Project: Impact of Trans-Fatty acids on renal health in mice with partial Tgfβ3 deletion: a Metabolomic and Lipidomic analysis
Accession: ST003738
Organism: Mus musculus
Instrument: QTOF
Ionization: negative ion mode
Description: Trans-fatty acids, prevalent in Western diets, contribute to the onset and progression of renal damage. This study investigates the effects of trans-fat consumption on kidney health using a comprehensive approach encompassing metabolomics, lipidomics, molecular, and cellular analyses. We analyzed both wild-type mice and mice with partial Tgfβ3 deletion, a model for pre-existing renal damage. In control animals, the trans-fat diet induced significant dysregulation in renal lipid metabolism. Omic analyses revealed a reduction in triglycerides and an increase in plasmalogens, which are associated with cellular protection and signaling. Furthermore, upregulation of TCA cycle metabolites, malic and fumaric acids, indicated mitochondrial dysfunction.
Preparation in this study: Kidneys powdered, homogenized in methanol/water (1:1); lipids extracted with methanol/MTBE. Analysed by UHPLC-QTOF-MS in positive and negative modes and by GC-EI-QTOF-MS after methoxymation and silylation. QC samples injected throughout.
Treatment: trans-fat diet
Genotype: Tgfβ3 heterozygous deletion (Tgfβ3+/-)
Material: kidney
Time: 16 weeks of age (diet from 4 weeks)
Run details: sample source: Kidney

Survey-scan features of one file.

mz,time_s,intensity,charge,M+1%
444.021,549,1.1e3,-,-
357.027,550,2.4e3,-,-
381.987,550,2.4e3,1,26
254.937,551,3.7e3,-,-
329.958,551,1.4e3,-,-
330.954,552,2.2e3,-,-
262.860,552,1.3e3,-,-
194.923,552,1.1e3,-,-
521.992,553,2.6e3,-,-
449.972,553,2.1e3,-,-
596.011,553,1.8e3,-,-
142.897,553,1.2e3,-,-
448.976,554,1.7e3,-,-
818.549,555,1.1e3,-,-
377.949,555,1.0e3,-,-
301.932,556,1.5e3,-,-
608.039,557,1.4e3,-,-
818.067,557,1.1e3,1,75
792.494,558,2.3e3,1,47
971.994,558,1.8e3,2,95
754.503,558,9.9e2,-,-
320.887,559,2.5e3,-,-
950.946,561,1.4e3,-,-
930.940,562,3.4e3,1,26
420.843,563,2.0e3,-,-
207.976,563,1.2e3,-,-
611.320,564,2.8e3,1,39
473.284,564,2.6e3,1,35
117.001,564,2.5e3,-,-
485.274,564,2.4e3,-,-
563.334,564,1.8e3,1,45
861.672,564,1.7e3,1,72
406.862,564,1.5e3,-,-
896.566,564,1.3e3,1,59
604.462,564,1.3e3,-,-
92.902,564,1.2e3,-,-
104.929,564,1.1e3,-,-
378.919,564,1.1e3,-,-
114.949,564,1.0e3,-,-
86.954,564,9.8e2,-,-
131.952,564,9.6e2,-,-
631.257,564,9.5e2,-,-
135.902,565,3.4e3,-,-
495.324,565,3.0e3,1,32
529.238,565,3.0e3,-,-
353.201,565,3.0e3,1,21
90.905,565,2.6e3,-,-
528.238,565,2.3e3,-,-
530.239,565,2.1e3,-,-
426.968,565,1.9e3,-,-
239.905,565,1.8e3,-,-
906.594,565,1.8e3,1,54
514.276,565,1.6e3,1,46
99.945,565,1.6e3,-,-
397.226,565,1.5e3,-,-
597.306,565,1.4e3,1,46
635.411,565,1.3e3,1,44
61.989,565,1.2e3,-,-
677.208,565,1.2e3,-,-
667.179,565,1.1e3,-,-
356.831,565,1.0e3,-,-
381.232,565,9.5e2,-,-
552.268,566,3.6e3,1,31
995.939,566,2.1e3,-,-
262.859,566,2.1e3,-,-
525.239,566,2.0e3,1,30
94.917,566,1.9e3,-,-
916.621,566,1.8e3,1,64
562.297,566,1.7e3,-,-
266.151,566,1.7e3,-,-
218.869,566,1.6e3,-,-
974.931,566,1.3e3,-,-
486.277,566,1.3e3,-,-
137.899,566,1.2e3,-,-
648.184,566,1.0e3,-,-
263.867,566,1.0e3,-,-
650.182,566,9.7e2,-,-
93.909,567,3.9e3,-,-
307.856,567,3.4e3,-,-
564.251,567,3.2e3,-,-
338.874,567,2.9e3,-,-
242.944,567,2.4e3,-,-
102.934,567,2.2e3,-,-
554.222,567,1.6e3,-,-
159.982,567,1.5e3,-,-
394.891,567,1.4e3,-,-
176.951,567,1.4e3,-,-
122.931,567,1.3e3,-,-
629.260,567,1.1e3,-,-
58.959,568,3.0e3,-,-
327.184,568,1.3e3,-,-
560.215,569,3.4e3,1,36
158.979,569,3.4e3,-,-
57.951,569,1.3e3,-,-
437.815,569,1.2e3,-,-
258.916,569,1.1e3,-,-
570.251,569,1.0e3,-,-
299.026,570,1.4e3,-,-
150.963,570,1.0e3,-,-
130.888,571,9.9e2,-,-
304.914,572,2.9e3,-,-
546.190,572,1.9e3,1,41
131.897,574,9.5e2,-,-
236.949,575,1.1e3,-,-
740.487,577,1.0e3,-,-
920.594,580,3.8e3,1,68
326.903,580,1.3e3,-,-
874.588,581,1.5e3,1,66
138.907,581,1.1e3,-,-
164.929,586,1.5e3,-,-
117.932,586,1.2e3,-,-
201.896,587,9.5e2,-,-
798.529,589,2.5e3,1,41
742.502,590,1.1e3,-,-
804.518,590,9.7e2,-,-
652.100,591,9.9e2,-,-
746.045,592,1.3e3,-,-
394.894,592,1.1e3,-,-
844.486,593,2.3e3,-,-
727.118,593,9.9e2,-,-
845.489,596,1.2e3,-,-
248.964,597,1.2e3,-,-
842.550,597,1.2e3,1,49
726.117,598,1.3e3,-,-
225.916,599,1.4e3,-,-
830.554,599,1.3e3,1,52
363.928,600,1.1e3,-,-
402.976,601,1.5e3,-,-
283.008,601,1.4e3,-,-
429.048,602,3.2e3,-,-
281.967,602,1.0e3,-,-
129.867,603,1.1e3,-,-
651.104,605,1.4e3,-,-
433.967,605,1.0e3,-,-
523.339,607,9.6e2,-,-
549.338,608,3.8e3,1,45
558.233,608,2.9e3,1,38
568.262,609,3.0e3,1,34
972.588,609,2.0e3,-,-
858.593,609,1.5e3,1,52
262.912,609,1.1e3,-,-
957.511,610,1.4e3,1,70
608.039,613,1.7e3,-,-
393.172,613,9.9e2,-,-
973.591,614,1.1e3,-,-
800.137,615,1.6e3,-,-
221.975,615,1.0e3,-,-
561.338,617,1.2e3,-,-
580.261,617,1.0e3,-,-
503.066,619,2.0e3,-,-
236.949,619,9.9e2,-,-
1086.677,620,1.4e3,-,-
225.005,621,1.0e3,-,-
356.030,625,3.3e3,-,-
129.976,625,1.7e3,-,-
236.949,626,9.5e2,-,-
218.868,627,1.6e3,-,-
288.936,627,1.3e3,-,-
218.885,627,1.2e3,-,-
522.993,628,1.4e3,-,-
330.031,628,1.3e3,-,-
745.048,629,1.2e3,-,-
282.011,631,2.1e3,-,-
465.921,631,1.3e3,-,-
193.030,632,1.3e3,-,-
377.949,633,1.1e3,-,-
449.971,634,2.2e3,-,-
284.986,634,1.1e3,-,-
1084.662,635,1.6e3,1,72
357.027,637,2.1e3,-,-
1038.657,637,1.6e3,1,68
221.976,637,1.2e3,-,-
1225.741,638,2.2e3,1,71
365.922,638,9.7e2,-,-
671.030,640,1.1e3,-,-
1271.749,641,1.5e3,1,81
255.942,641,1.4e3,-,-
743.526,641,1.0e3,-,-
744.048,642,1.8e3,-,-
299.936,643,3.7e3,-,-
778.565,643,1.2e3,1,37
211.021,644,1.3e3,-,-
787.517,645,1.0e3,-,-
742.502,646,1.2e3,-,-
226.998,647,2.0e3,-,-
221.975,648,1.3e3,-,-
868.570,649,1.5e3,-,-
725.122,651,1.8e3,-,-
990.598,651,1.4e3,1,69
740.488,653,1.3e3,-,-
363.928,653,1.3e3,-,-
1151.705,653,1.1e3,1,60
742.546,654,2.9e3,-,-
798.528,654,2.7e3,1,40
180.917,655,1.5e3,-,-
801.136,655,1.3e3,-,-
239.905,656,1.4e3,-,-
788.524,656,1.1e3,1,50
172.867,656,1.0e3,-,-
597.011,657,1.0e3,-,-
